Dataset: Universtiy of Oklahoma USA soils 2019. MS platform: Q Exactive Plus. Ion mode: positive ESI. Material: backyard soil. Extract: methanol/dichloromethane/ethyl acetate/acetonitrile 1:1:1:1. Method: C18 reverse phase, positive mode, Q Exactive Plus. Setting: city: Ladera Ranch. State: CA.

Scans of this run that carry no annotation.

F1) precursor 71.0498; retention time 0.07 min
mz_array: [71.0497,63.0532,62.8930,58.9361,58.7405,57.1820,53.0393]
intensity_array: [999,30,34,28,29,35,186]

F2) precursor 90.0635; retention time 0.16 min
mz_array: [72.0812,62.0325,61.0291]
intensity_array: [250,846,999]

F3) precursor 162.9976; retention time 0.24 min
mz_array: [146.9612,141.9583,140.0297,139.9809,133.9645,132.9568,128.9508,121.9567,116.9674,116.9517,115.9541,113.9637,102.9706,84.9601,80.9456,72.9377,59.9412,56.9655]
intensity_array: [104,117,586,259,200,152,218,125,125,98,232,189,162,999,99,105,167,119]

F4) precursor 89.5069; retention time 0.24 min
mz_array: [87.0044,77.9993,72.9376,55.9351]
intensity_array: [999,131,340,47]

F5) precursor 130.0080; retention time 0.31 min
mz_array: [120.0236,106.9633,97.0079,88.9529,84.0448,78.9975]
intensity_array: [253,53,999,245,79,181]

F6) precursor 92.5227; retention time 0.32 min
mz_array: [90.0198,81.0147,60.9583]
intensity_array: [87,138,999]

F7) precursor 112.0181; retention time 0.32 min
mz_array: [107.0126,98.0075,89.0023,88.9527,88.0046,77.0132,70.9424,56.9655]
intensity_array: [42,615,999,54,64,61,155,55]

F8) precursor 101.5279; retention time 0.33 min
mz_array: [88.0235,79.0183,70.0131,56.9655]
intensity_array: [190,529,166,999]

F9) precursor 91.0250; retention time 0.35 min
mz_array: [88.0235,79.0183,56.9655]
intensity_array: [57,133,999]

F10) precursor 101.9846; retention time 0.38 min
mz_array: [88.0235,79.0183,70.0131,56.9655]
intensity_array: [241,504,126,999]

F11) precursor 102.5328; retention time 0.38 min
mz_array: [88.0235,79.0183,70.0131,56.9655]
intensity_array: [191,410,117,999]

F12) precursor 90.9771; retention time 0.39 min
mz_array: [88.0235,79.0183,70.0132,56.9654]
intensity_array: [49,158,44,999]
